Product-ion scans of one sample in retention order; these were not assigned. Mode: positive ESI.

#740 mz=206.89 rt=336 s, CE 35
mz <- c(122.87)
intensity <- c(999)

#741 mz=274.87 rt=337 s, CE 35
mz <- c(122.89, 190.89, 206.78)
intensity <- c(346, 999, 550)

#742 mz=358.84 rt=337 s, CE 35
mz <- c(206.95, 274.96, 290.86)
intensity <- c(21, 999, 152)

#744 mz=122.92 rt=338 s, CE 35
mz <- c(95.00)
intensity <- c(999)

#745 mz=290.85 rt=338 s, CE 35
mz <- c(122.96, 206.86)
intensity <- c(30, 999)

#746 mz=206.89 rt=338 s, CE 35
mz <- c(122.85)
intensity <- c(999)

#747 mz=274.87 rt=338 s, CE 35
mz <- c(122.93, 190.92, 206.85)
intensity <- c(329, 999, 529)

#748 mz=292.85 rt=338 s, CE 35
mz <- c(122.99, 124.86, 206.89, 208.86)
intensity <- c(23, 21, 324, 999)

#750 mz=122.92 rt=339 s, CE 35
mz <- c(62.86)
intensity <- c(999)

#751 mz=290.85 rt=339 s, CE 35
mz <- c(122.98, 206.85)
intensity <- c(33, 999)

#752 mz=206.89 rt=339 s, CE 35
mz <- c(122.88)
intensity <- c(999)

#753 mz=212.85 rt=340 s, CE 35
mz <- c(195.09, 196.10, 212.93)
intensity <- c(155, 999, 40)

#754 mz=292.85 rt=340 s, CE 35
mz <- c(122.88, 206.86, 208.87)
intensity <- c(20, 353, 999)

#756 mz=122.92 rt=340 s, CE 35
mz <- c(95.98, 104.18, 105.08, 114.68)
intensity <- c(999, 726, 819, 428)

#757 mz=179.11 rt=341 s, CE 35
mz <- c(62.98, 70.94, 115.12, 117.05, 133.15, 161.07)
intensity <- c(317, 59, 41, 367, 220, 999)

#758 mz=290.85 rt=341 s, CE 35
mz <- c(122.91, 206.86)
intensity <- c(33, 999)

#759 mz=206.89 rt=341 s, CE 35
mz <- c(122.89)
intensity <- c(999)

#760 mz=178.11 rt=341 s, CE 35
mz <- c(61.95, 62.98, 70.98, 114.02, 116.06, 117.04, 132.06, 133.18, 160.14, 161.13)
intensity <- c(266, 93, 46, 42, 133, 314, 192, 71, 999, 182)

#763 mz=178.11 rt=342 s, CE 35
mz <- c(61.92, 63.05, 70.97, 114.08, 116.04, 117.09, 132.06, 133.14, 142.00, 160.11, 161.17)
intensity <- c(280, 95, 48, 39, 137, 315, 208, 70, 27, 999, 172)

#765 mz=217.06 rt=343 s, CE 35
mz <- c(199.09)
intensity <- c(999)

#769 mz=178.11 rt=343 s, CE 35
mz <- c(61.96, 63.05, 70.10, 71.08, 114.03, 116.07, 117.03, 132.07, 133.14, 142.18, 160.11, 161.11)
intensity <- c(266, 87, 21, 53, 36, 131, 305, 206, 67, 23, 999, 183)

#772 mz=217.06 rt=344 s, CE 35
mz <- c(199.04)
intensity <- c(999)

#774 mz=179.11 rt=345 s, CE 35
mz <- c(61.95, 62.96, 71.05, 115.05, 116.31, 116.98, 118.11, 132.11, 133.03, 143.11, 160.07, 161.08, 162.13)
intensity <- c(98, 323, 82, 48, 63, 449, 31, 82, 253, 20, 302, 999, 65)

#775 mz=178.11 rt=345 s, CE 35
mz <- c(61.95, 62.93, 70.94, 114.05, 116.11, 117.02, 132.10, 133.06, 160.06, 161.09)
intensity <- c(252, 82, 39, 32, 124, 270, 186, 65, 999, 177)

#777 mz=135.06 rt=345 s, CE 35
mz <- c(88.94, 116.91)
intensity <- c(999, 78)

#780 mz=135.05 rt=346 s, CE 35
mz <- c(88.02, 88.95, 90.04, 116.35, 117.04)
intensity <- c(240, 999, 33, 21, 83)

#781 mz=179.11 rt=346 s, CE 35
mz <- c(62.93, 71.04, 115.08, 117.00, 133.19, 161.07)
intensity <- c(305, 53, 49, 357, 209, 999)

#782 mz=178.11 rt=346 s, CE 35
mz <- c(61.94, 63.01, 71.03, 114.09, 116.09, 117.03, 132.09, 133.06, 160.08, 161.16)
intensity <- c(252, 89, 43, 38, 122, 310, 204, 72, 999, 186)

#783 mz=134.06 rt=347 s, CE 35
mz <- c(87.97, 115.90, 117.01)
intensity <- c(999, 56, 29)

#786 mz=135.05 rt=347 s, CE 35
mz <- c(88.03, 88.99, 90.04, 117.01)
intensity <- c(232, 999, 27, 87)

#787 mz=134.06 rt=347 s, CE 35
mz <- c(87.91, 115.95, 117.00)
intensity <- c(999, 56, 33)

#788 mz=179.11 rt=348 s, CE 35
mz <- c(62.91, 70.96, 115.12, 117.03, 133.10, 161.10)
intensity <- c(320, 56, 45, 371, 213, 999)

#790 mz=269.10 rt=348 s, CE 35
mz <- c(135.14)
intensity <- c(999)

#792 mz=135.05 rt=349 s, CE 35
mz <- c(87.96, 88.96, 89.94, 116.97)
intensity <- c(207, 999, 24, 82)

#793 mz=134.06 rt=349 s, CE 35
mz <- c(87.98, 115.93, 117.04)
intensity <- c(999, 46, 30)

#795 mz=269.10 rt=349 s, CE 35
mz <- c(135.16)
intensity <- c(999)

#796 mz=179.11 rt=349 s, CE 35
mz <- c(62.92, 70.96, 115.04, 117.00, 133.08, 161.10)
intensity <- c(308, 45, 50, 341, 213, 999)

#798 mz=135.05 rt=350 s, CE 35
mz <- c(88.02, 89.00, 90.01, 116.90)
intensity <- c(218, 999, 27, 85)

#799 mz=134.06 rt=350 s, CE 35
mz <- c(87.95, 115.98, 116.94)
intensity <- c(999, 57, 24)

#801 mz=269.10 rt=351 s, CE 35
mz <- c(135.18)
intensity <- c(999)

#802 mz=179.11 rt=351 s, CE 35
mz <- c(62.91, 71.01, 114.96, 117.01, 133.15, 143.09, 161.09)
intensity <- c(310, 57, 38, 343, 222, 22, 999)

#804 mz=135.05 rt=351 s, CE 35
mz <- c(88.02, 88.97, 89.97, 116.97)
intensity <- c(225, 999, 24, 96)

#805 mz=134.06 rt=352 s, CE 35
mz <- c(87.97, 115.98, 117.08)
intensity <- c(999, 61, 29)

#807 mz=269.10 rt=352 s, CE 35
mz <- c(135.08)
intensity <- c(999)

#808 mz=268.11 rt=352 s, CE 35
mz <- c(99.06, 102.80, 106.10, 108.32, 111.10, 135.22, 154.16, 172.17, 193.94, 195.17, 197.32, 208.24, 211.06, 222.39, 223.15, 225.00, 226.16, 250.18, 251.04, 252.11, 253.29, 268.33)
intensity <- c(224, 202, 335, 149, 134, 202, 138, 315, 247, 249, 479, 130, 395, 139, 166, 652, 999, 177, 791, 457, 830, 760)

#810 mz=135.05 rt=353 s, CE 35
mz <- c(88.01, 89.01, 90.00, 117.02)
intensity <- c(233, 999, 29, 89)

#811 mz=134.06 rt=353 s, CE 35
mz <- c(87.96, 115.94, 117.00)
intensity <- c(999, 61, 37)

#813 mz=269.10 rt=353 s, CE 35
mz <- c(134.98)
intensity <- c(999)

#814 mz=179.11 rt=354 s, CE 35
mz <- c(62.90, 71.03, 115.10, 116.98, 133.06, 161.09)
intensity <- c(319, 53, 47, 342, 215, 999)

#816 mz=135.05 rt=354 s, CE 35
mz <- c(87.97, 88.97, 90.03, 116.23, 116.98)
intensity <- c(213, 999, 30, 29, 90)

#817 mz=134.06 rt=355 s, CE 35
mz <- c(87.98, 116.00, 117.09)
intensity <- c(999, 59, 34)

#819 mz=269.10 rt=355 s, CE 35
mz <- c(135.15)
intensity <- c(999)

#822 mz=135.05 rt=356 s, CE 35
mz <- c(88.02, 88.96, 90.03, 115.87, 116.96)
intensity <- c(226, 999, 31, 22, 122)

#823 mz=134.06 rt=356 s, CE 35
mz <- c(87.95, 115.93, 117.05)
intensity <- c(999, 74, 45)

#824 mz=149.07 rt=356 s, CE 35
mz <- c(103.01, 131.04)
intensity <- c(22, 999)

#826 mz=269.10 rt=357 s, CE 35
mz <- c(135.04)
intensity <- c(999)

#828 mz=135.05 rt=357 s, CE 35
mz <- c(88.00, 88.97, 90.05, 116.93)
intensity <- c(250, 999, 35, 112)

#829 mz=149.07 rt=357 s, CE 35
mz <- c(131.03)
intensity <- c(999)

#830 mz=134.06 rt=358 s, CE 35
mz <- c(87.96, 115.94, 116.99)
intensity <- c(999, 61, 30)

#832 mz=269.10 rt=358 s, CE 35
mz <- c(135.00, 251.10)
intensity <- c(999, 23)

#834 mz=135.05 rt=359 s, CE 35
mz <- c(88.02, 88.98, 90.07, 116.07, 116.94)
intensity <- c(241, 999, 34, 22, 108)

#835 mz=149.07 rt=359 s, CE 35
mz <- c(103.07, 131.01)
intensity <- c(23, 999)

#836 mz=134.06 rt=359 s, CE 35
mz <- c(88.01, 115.90, 117.03)
intensity <- c(999, 59, 33)

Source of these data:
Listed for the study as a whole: Medicago truncatula, blank sample
MS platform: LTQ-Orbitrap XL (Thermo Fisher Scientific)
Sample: organism: Medicago truncatula; treatment: 15N-labeled; tissue: shoot; cultivar: Jemalong A17
Data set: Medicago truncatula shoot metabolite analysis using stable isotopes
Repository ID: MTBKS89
